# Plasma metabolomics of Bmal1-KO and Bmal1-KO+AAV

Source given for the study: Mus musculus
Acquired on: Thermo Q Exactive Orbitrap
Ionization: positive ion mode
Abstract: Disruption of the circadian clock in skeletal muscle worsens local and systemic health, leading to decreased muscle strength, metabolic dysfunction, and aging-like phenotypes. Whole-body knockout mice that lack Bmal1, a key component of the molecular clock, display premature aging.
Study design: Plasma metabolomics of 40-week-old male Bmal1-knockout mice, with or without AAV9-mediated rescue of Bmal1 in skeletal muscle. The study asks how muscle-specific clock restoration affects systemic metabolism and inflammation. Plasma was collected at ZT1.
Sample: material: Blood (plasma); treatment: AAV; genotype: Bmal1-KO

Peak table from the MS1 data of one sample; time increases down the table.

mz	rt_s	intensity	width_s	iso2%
149.059	813	3.5e5	3	-
81.521	813	3.1e5	3	-
123.080	813	1.5e5	23	-
121.028	813	1.5e5	3	-
288.159	813	3.8e5	4	-
267.646	813	2.4e5	3	-
280.171	813	2.1e5	3	-
296.146	813	1.5e5	3	-
184.073	813	5.1e5	4	-
991.671	813	2.1e5	2	18
586.308	813	1.6e5	4	-
534.294	813	3.3e5	4	-
476.274	815	1.7e5	3	-
480.308	816	5.9e5	3	5
81.521	816	3.1e5	5	-
97.076	817	1.3e5	83	-
247.226	817	1.6e5	3	-
107.070	817	1.3e5	5	-
269.209	817	1.2e5	5	-
570.353	817	4.8e5	3	8
528.307	817	3.0e5	3	9
568.336	817	1.1e6	5	-
292.654	817	2.0e5	5	-
211.169	818	3.1e5	5	-
355.223	818	2.7e5	3	-
352.305	819	1.3e5	3	-
443.276	819	2.4e5	3	-
279.231	819	5.1e5	3	-
81.521	819	3.2e5	3	-
156.042	819	1.7e5	6	-
808.580	820	2.7e5	21	-
149.023	820	5.7e5	4	-
279.158	820	3.8e5	4	-
167.033	820	2.8e5	3	-
109.522	820	1.4e5	25	-
124.087	821	6.7e5	6	-
337.103	821	1.7e5	2	-
110.522	821	1.4e5	23	-
809.584	821	1.3e5	21	-
149.059	821	3.0e5	3	-
534.295	822	3.6e5	11	-
225.148	822	1.2e5	4	-
197.189	822	2.0e5	5	-
84.081	822	2.7e5	2	-
84.064	823	4.9e5	9	-
296.146	824	7.0e5	5	-
515.310	824	5.1e5	4	-
89.507	824	1.3e5	3	-
163.148	824	1.2e5	3	-
288.159	824	8.5e5	6	-
297.165	824	3.6e5	4	-
507.321	824	2.0e5	4	-
181.158	824	5.6e5	4	-
523.299	824	2.2e5	4	-
524.298	824	1.2e5	4	-
421.231	824	9.4e5	3	-
267.646	824	6.7e5	6	-
289.176	824	5.4e5	5	-
184.073	824	3.0e5	5	-
515.814	824	2.7e5	4	-
300.684	824	1.8e5	4	-
299.161	824	1.3e5	3	-
276.651	825	4.4e5	5	-
200.172	825	2.1e5	6	-
507.822	825	1.5e5	2	-
297.146	825	1.4e5	4	-
289.678	825	2.9e5	4	-
306.150	825	1.4e5	3	-
523.798	825	1.4e5	4	-
478.327	825	2.1e5	3	-
297.667	825	1.4e5	4	-
481.311	826	5.2e5	3	-
975.635	826	1.6e5	3	-
280.172	826	1.3e5	5	-
89.507	826	1.5e5	1	-
82.537	827	2.5e5	3	-
84.081	827	2.7e5	68	-
81.521	828	2.2e5	3	-
253.179	828	1.7e5	9	-
89.507	828	1.5e5	2	-
586.308	829	1.2e5	5	-
281.247	829	2.9e5	3	-
82.538	830	3.3e5	44	-
90.526	830	7.5e5	50	-
167.012	831	2.7e5	47	-
111.519	831	2.5e5	51	-
808.580	831	3.0e5	6	-
140.068	831	6.9e5	4	-
540.365	831	5.9e5	3	5
95.044	831	1.5e5	51	-
94.546	831	1.3e5	48	-
122.547	832	3.5e5	8	-
102.536	832	1.9e5	10	-
105.110	832	1.4e5	6	-
81.521	832	3.0e5	5	-
89.507	832	1.9e5	5	-
239.163	832	4.5e5	3	-
572.369	832	2.1e5	4	-
255.231	834	1.8e5	3	-
560.310	834	3.2e5	8	-
279.101	835	3.2e5	3	-
288.640	835	5.7e5	5	-
302.184	835	1.2e5	4	-
289.659	835	1.8e5	3	-
280.654	836	8.3e5	5	-
89.507	836	1.7e5	2	-
541.328	836	1.5e5	4	-
289.641	836	1.5e5	5	-
289.142	836	1.7e5	4	-
81.521	837	2.0e5	3	-
327.231	839	4.7e5	3	-
572.369	840	4.6e5	3	6
482.360	840	9.2e5	5	5
504.341	840	1.5e5	4	-
105.111	840	1.5e5	10	-
389.111	841	1.8e5	3	24
371.100	842	1.4e5	3	21
89.507	842	2.5e5	5	-
548.370	842	4.7e5	4	-
81.521	842	2.6e5	12	-
137.096	842	1.3e5	5	-
151.075	843	6.3e5	3	-
209.153	843	2.6e5	4	-
284.161	843	1.7e5	3	-
266.211	843	1.6e5	3	-
259.109	843	1.5e5	3	-
137.059	843	1.3e5	5	-
252.195	843	1.4e5	3	-
156.042	845	1.8e5	35	-
125.986	845	1.7e5	42	-
600.467	845	1.6e5	4	-
151.035	845	1.5e5	42	-
140.068	846	1.1e6	41	-
237.184	846	1.6e5	3	-
556.441	849	3.5e5	4	7
81.521	850	2.5e5	4	-
508.375	851	5.6e5	4	-
372.310	851	2.7e5	3	-
570.351	851	5.3e5	3	7
327.077	852	1.4e5	3	-
89.507	852	3.1e5	9	-
512.415	853	6.0e5	10	6
81.521	853	2.2e5	3	-
89.507	854	3.5e5	4	-
249.184	855	2.8e5	3	-
283.224	855	1.2e5	3	-
261.242	856	2.0e5	3	-
468.388	857	7.6e5	4	5
89.507	857	3.4e5	2	-
532.336	858	5.1e5	4	5
242.283	858	1.3e5	6	-
277.179	859	1.9e5	3	-
294.205	859	1.1e6	3	2
221.117	859	5.6e5	3	-
89.507	859	3.4e5	2	-
213.184	861	6.3e5	6	-
429.318	861	1.3e5	3	-
195.174	861	2.2e5	6	-
424.362	861	9.9e5	3	5
259.190	862	1.7e5	3	-
89.507	863	3.8e5	4	-
185.117	863	1.3e5	53	-
163.075	864	1.4e5	5	-
261.242	865	1.4e5	3	-
329.247	865	1.2e5	3	-
219.174	865	9.0e5	4	-
482.323	865	2.4e5	3	-
536.370	865	1.8e5	6	-
380.336	866	7.6e5	4	4
89.507	866	4.4e5	3	-
363.309	866	2.8e5	4	-
195.122	866	2.2e5	11	-
398.324	866	2.6e5	4	-
89.507	867	4.6e5	2	-
269.246	867	2.1e5	4	-
429.372	867	1.3e5	52	-
255.231	868	1.4e5	25	-
90.507	868	1.5e5	14	-
89.507	869	4.9e5	2	-
119.090	870	1.9e5	55	-
151.096	870	4.8e5	4	-
336.310	870	4.1e5	4	-
89.507	872	4.9e5	2	-
89.507	873	5.2e5	1	-
227.200	875	6.6e5	5	-
89.507	876	5.1e5	1	-
297.241	877	1.3e5	4	-
89.507	877	5.0e5	1	-
107.070	877	1.6e5	15	-
614.482	877	1.2e5	5	-
504.305	878	1.6e5	3	-
353.267	878	4.7e5	3	-
809.584	878	3.3e5	46	-
89.507	878	6.1e5	2	-
277.179	879	2.2e5	3	-
184.073	880	1.4e5	5	-
546.351	881	1.1e6	5	6
570.456	881	2.7e5	5	-
310.161	882	2.2e5	4	-
319.283	882	2.0e5	7	-
